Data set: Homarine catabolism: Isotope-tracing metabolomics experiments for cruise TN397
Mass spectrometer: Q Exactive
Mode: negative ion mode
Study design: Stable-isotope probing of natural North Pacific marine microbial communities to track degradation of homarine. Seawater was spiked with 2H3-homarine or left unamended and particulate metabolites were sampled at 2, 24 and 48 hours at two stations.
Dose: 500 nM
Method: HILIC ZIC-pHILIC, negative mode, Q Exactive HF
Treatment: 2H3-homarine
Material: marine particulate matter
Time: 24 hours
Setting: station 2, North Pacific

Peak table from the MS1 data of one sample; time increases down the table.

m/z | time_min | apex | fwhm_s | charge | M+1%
178.0728 | 2.69 | 5.3e4 | 20 | - | -
164.0571 | 2.69 | 4.4e4 | 14 | - | -
211.0735 | 2.70 | 6.5e4 | 21 | - | -
116.9335 | 2.70 | 6.3e4 | 15 | - | -
96.0444 | 2.70 | 6.2e4 | 21 | - | -
187.0981 | 2.70 | 5.4e4 | 11 | - | -
191.0570 | 2.70 | 5.4e4 | 16 | - | -
172.0511 | 2.70 | 5.0e4 | 9 | - | -
97.0032 | 2.70 | 4.7e4 | 7 | - | -
114.9353 | 2.72 | 1.3e5 | 13 | - | -
189.0891 | 2.75 | 5.4e4 | 47 | - | -
127.0027 | 2.75 | 4.5e4 | 13 | - | -
243.0998 | 2.76 | 5.0e4 | 23 | - | -
227.2017 | 2.76 | 5.0e4 | 9 | - | -
76.0028 | 2.78 | 1.1e5 | 12 | - | -
61.0014 | 2.81 | 2.2e5 | 10 | - | -
248.7668 | 2.81 | 6.0e4 | 6 | - | -
61.0269 | 2.82 | 9.0e4 | 36 | - | -
199.1701 | 2.82 | 7.1e4 | 79 | - | -
123.0290 | 2.84 | 5.1e4 | 7 | - | -
150.0301 | 2.85 | 6.8e4 | 42 | - | -
108.0445 | 2.87 | 5.5e4 | 37 | - | -
172.0703 | 2.87 | 4.6e4 | 6 | - | -
304.0790 | 2.88 | 6.1e4 | 17 | - | -
132.0387 | 2.90 | 5.0e4 | 13 | - | -
227.1049 | 2.90 | 4.7e4 | 16 | - | -
126.9519 | 2.91 | 6.8e4 | 8 | - | -
198.0783 | 2.93 | 1.8e5 | 10 | - | -
176.0823 | 2.93 | 8.9e4 | 18 | - | -
146.0463 | 2.93 | 7.7e4 | 16 | - | -
126.0300 | 2.93 | 7.7e4 | 8 | - | -
154.0614 | 2.93 | 6.8e4 | 12 | - | -
139.0617 | 2.93 | 6.6e4 | 10 | - | -
187.0734 | 2.93 | 6.3e4 | 15 | - | -
169.0514 | 2.93 | 6.3e4 | 53 | - | -
134.0545 | 2.93 | 5.5e4 | 10 | - | -
218.1047 | 2.93 | 5.2e4 | 12 | - | -
182.0468 | 2.93 | 5.0e4 | 9 | - | -
137.0712 | 2.93 | 4.7e4 | 11 | - | -
226.9555 | 2.93 | 4.2e4 | 7 | - | -
79.9562 | 2.95 | 4.6e4 | 5 | - | -
238.1277 | 2.95 | 4.5e4 | 23 | - | -
116.9275 | 2.96 | 2.3e5 | 129 | - | -
161.0826 | 2.96 | 2.0e5 | 12 | - | -
213.0893 | 2.96 | 1.3e5 | 10 | - | -
156.0560 | 2.96 | 1.2e5 | 12 | - | -
134.0589 | 2.96 | 1.2e5 | 5 | - | -
147.0304 | 2.96 | 9.7e4 | 7 | - | -
241.0837 | 2.96 | 9.0e4 | 31 | - | -
117.0198 | 2.96 | 8.9e4 | 5 | - | -
228.0888 | 2.96 | 7.3e4 | 26 | - | -
230.1048 | 2.96 | 6.2e4 | 16 | - | -
131.0435 | 2.96 | 4.6e4 | 18 | - | -
126.9041 | 2.98 | 8.4e4 | 6 | - | -
196.9102 | 2.99 | 1.2e5 | 15 | - | -
137.9397 | 3.01 | 2.5e5 | 65 | - | -
170.0467 | 3.01 | 4.9e4 | 6 | - | -
101.0597 | 3.02 | 2.6e5 | 156 | - | -
123.0190 | 3.02 | 1.1e5 | 17 | - | -
112.0394 | 3.02 | 8.3e4 | 61 | - | -
72.9919 | 3.02 | 7.0e4 | 17 | - | -
214.0792 | 3.02 | 6.8e4 | 6 | - | -
110.0713 | 3.02 | 6.3e4 | 22 | - | -
93.0192 | 3.02 | 5.8e4 | 12 | - | -
96.0193 | 3.02 | 4.8e4 | 14 | - | -
157.0115 | 3.02 | 4.6e4 | 8 | - | -
82.0481 | 3.02 | 4.5e4 | 16 | - | -
165.0408 | 3.02 | 4.4e4 | 11 | - | -
248.7662 | 3.04 | 4.4e4 | 6 | - | -
473.2825 | 3.07 | 4.1e4 | 11 | - | -
228.0696 | 3.08 | 6.0e4 | 15 | - | -
61.0360 | 3.10 | 1.1e5 | 36 | - | -
84.0444 | 3.12 | 8.2e4 | 30 | - | -
121.0398 | 3.13 | 2.6e5 | 18 | - | -
137.0348 | 3.13 | 2.2e5 | 5 | - | -
119.0241 | 3.13 | 1.8e5 | 4 | - | -
184.0623 | 3.13 | 1.5e5 | 5 | - | -
201.0778 | 3.13 | 1.1e5 | 19 | - | -
117.0196 | 3.13 | 1.1e5 | 24 | - | -
143.0352 | 3.13 | 8.6e4 | 26 | - | -
93.0196 | 3.13 | 7.7e4 | 8 | - | -
179.0569 | 3.13 | 6.0e4 | 9 | - | -
119.0163 | 3.13 | 4.9e4 | 9 | - | -
61.0272 | 3.15 | 1.3e5 | 24 | - | -
82.9598 | 3.15 | 7.5e4 | 79 | - | -
91.0389 | 3.15 | 6.3e4 | 34 | - | -
239.1401 | 3.16 | 8.1e4 | 64 | - | -
117.0547 | 3.16 | 4.3e4 | 22 | - | -
123.9603 | 3.19 | 5.3e4 | 9 | - | -
96.9838 | 3.19 | 4.5e4 | 8 | - | -
211.0735 | 3.21 | 4.9e4 | 17 | - | -
107.0240 | 3.22 | 3.0e5 | 7 | - | -
61.9982 | 3.22 | 1.5e5 | 244 | - | -
201.0889 | 3.22 | 7.0e4 | 13 | - | -
227.2017 | 3.22 | 5.6e4 | 20 | - | -
119.0354 | 3.22 | 5.4e4 | 8 | - | -
121.0591 | 3.24 | 9.4e4 | 27 | - | -
129.0548 | 3.24 | 9.2e4 | 31 | - | -
96.0444 | 3.24 | 7.2e4 | 30 | - | -
128.0344 | 3.24 | 5.7e4 | 5 | - | -
131.0435 | 3.24 | 4.8e4 | 29 | - | -
147.0556 | 3.24 | 4.7e4 | 6 | - | -
199.0619 | 3.24 | 4.2e4 | 8 | - | -
214.0810 | 3.25 | 1.3e5 | 29 | - | -
99.0553 | 3.25 | 5.3e4 | 15 | - | -
289.0933 | 3.29 | 8.8e4 | 34 | - | -
248.7662 | 3.29 | 7.8e4 | 11 | - | -
211.9120 | 3.29 | 6.8e4 | 10 | - | -
157.0115 | 3.29 | 6.0e4 | 9 | - | -
219.0807 | 3.29 | 5.6e4 | 5 | - | -
173.0456 | 3.30 | 1.6e5 | 42 | - | -
196.0625 | 3.30 | 7.2e4 | 43 | - | -
125.0711 | 3.30 | 6.8e4 | 47 | - | -
249.1780 | 3.30 | 6.0e4 | 8 | - | -
160.0509 | 3.32 | 1.7e5 | 4 | - | -
112.0142 | 3.32 | 6.4e4 | 9 | - | -
311.1690 | 3.32 | 4.9e4 | 13 | - | -
119.0479 | 3.32 | 4.6e4 | 9 | - | -
154.0613 | 3.32 | 4.5e4 | 10 | - | -
137.0541 | 3.32 | 4.3e4 | 19 | - | -
61.0362 | 3.33 | 9.8e4 | 21 | - | -
61.0114 | 3.35 | 4.5e4 | 10 | - | -
96.9837 | 3.38 | 4.4e4 | 20 | - | -
123.0666 | 3.39 | 1.9e5 | 9 | - | -
146.0464 | 3.39 | 8.4e4 | 21 | - | -
115.0503 | 3.39 | 8.0e4 | 24 | - | -
191.0568 | 3.39 | 5.7e4 | 9 | - | -
83.0433 | 3.39 | 5.3e4 | 12 | - | -
176.0936 | 3.39 | 4.5e4 | 6 | - | -
61.0025 | 3.41 | 1.4e5 | 10 | - | -
213.0890 | 3.41 | 1.0e5 | 17 | - | -
134.0544 | 3.41 | 6.1e4 | 14 | - | -
473.2830 | 3.41 | 5.3e4 | 10 | - | -
226.9464 | 3.41 | 4.4e4 | 12 | - | -
94.0035 | 3.42 | 6.1e4 | 9 | - | -
192.9130 | 3.44 | 1.4e5 | 11 | - | -
128.0343 | 3.44 | 5.8e4 | 50 | - | -
103.0291 | 3.44 | 4.1e4 | 9 | - | -
164.0459 | 3.47 | 1.0e5 | 20 | - | -
193.0727 | 3.47 | 7.7e4 | 24 | - | -
96.0444 | 3.47 | 7.6e4 | 19 | - | -
178.0616 | 3.47 | 7.3e4 | 11 | - | -
107.0491 | 3.47 | 6.7e4 | 21 | - | -
126.0663 | 3.47 | 6.6e4 | 20 | - | -
151.0505 | 3.47 | 6.6e4 | 12 | - | -
205.0730 | 3.47 | 6.1e4 | 8 | - | -
237.0893 | 3.47 | 5.2e4 | 6 | - | -
109.9410 | 3.49 | 5.8e4 | 6 | - | -
194.9100 | 3.50 | 1.1e5 | 13 | - | -
61.0023 | 3.52 | 2.5e5 | 6 | - | -
221.0929 | 3.52 | 6.5e4 | 7 | - | -
151.0391 | 3.52 | 4.7e4 | 7 | - | -
227.2017 | 3.52 | 4.6e4 | 27 | - | -
61.0271 | 3.53 | 1.1e5 | 13 | - | -
239.1129 | 3.53 | 4.7e4 | 99 | - | -
61.1153 | 3.55 | 2.6e5 | 19 | - | -
213.0735 | 3.56 | 1.2e5 | 8 | - | -
227.1048 | 3.56 | 5.9e4 | 12 | - | -
201.0889 | 3.56 | 5.4e4 | 13 | - | -
114.9352 | 3.58 | 7.0e4 | 13 | - | -
61.0271 | 3.59 | 1.1e5 | 38 | - | -
110.9747 | 3.61 | 2.3e5 | 9 | - | -
198.0782 | 3.61 | 1.9e5 | 8 | - | -
119.0605 | 3.61 | 1.8e5 | 43 | - | -
134.0463 | 3.61 | 1.2e5 | 11 | - | -
119.0353 | 3.61 | 9.2e4 | 14 | - | -
160.9718 | 3.61 | 7.8e4 | 12 | - | -
211.0734 | 3.61 | 6.9e4 | 5 | - | -
200.0575 | 3.61 | 5.6e4 | 12 | - | -
80.0106 | 3.61 | 4.8e4 | 8 | - | -
117.0197 | 3.62 | 7.7e4 | 15 | - | -
258.1461 | 3.62 | 4.4e4 | 27 | - | -
228.0698 | 3.62 | 4.2e4 | 14 | - | -
61.0175 | 3.65 | 4.1e5 | 7 | - | -
110.9569 | 3.65 | 8.9e4 | 11 | - | -
178.0266 | 3.67 | 5.6e4 | 9 | - | -
248.7668 | 3.67 | 4.9e4 | 5 | - | -
82.9530 | 3.68 | 4.1e5 | 10 | - | -
84.9501 | 3.70 | 1.8e5 | 9 | - | -
217.1193 | 3.70 | 8.8e4 | 38 | - | -
107.0491 | 3.70 | 4.5e4 | 6 | - | -
61.0012 | 3.71 | 4.5e5 | 16 | - | -
101.0346 | 3.71 | 7.6e4 | 25 | - | -
147.0556 | 3.71 | 4.6e4 | 22 | - | -
104.0243 | 3.73 | 2.2e5 | 5 | - | -
161.0826 | 3.73 | 2.1e5 | 5 | - | -
161.0462 | 3.73 | 2.1e5 | 5 | - | -
112.0506 | 3.73 | 1.8e5 | 6 | - | -
140.0457 | 3.73 | 1.5e5 | 5 | - | -
148.0621 | 3.73 | 1.5e5 | 6 | - | -
152.0458 | 3.73 | 1.5e5 | 5 | - | -
138.0300 | 3.73 | 1.3e5 | 7 | - | -
137.0460 | 3.73 | 1.2e5 | 9 | - | -
213.0890 | 3.73 | 1.0e5 | 16 | - | -
94.0036 | 3.73 | 9.8e4 | 8 | - | -
176.0572 | 3.73 | 9.1e4 | 6 | - | -
150.0301 | 3.73 | 8.9e4 | 9 | - | -
149.0824 | 3.73 | 8.9e4 | 15 | - | -
187.0733 | 3.73 | 8.4e4 | 16 | - | -
179.0568 | 3.73 | 8.1e4 | 12 | - | -
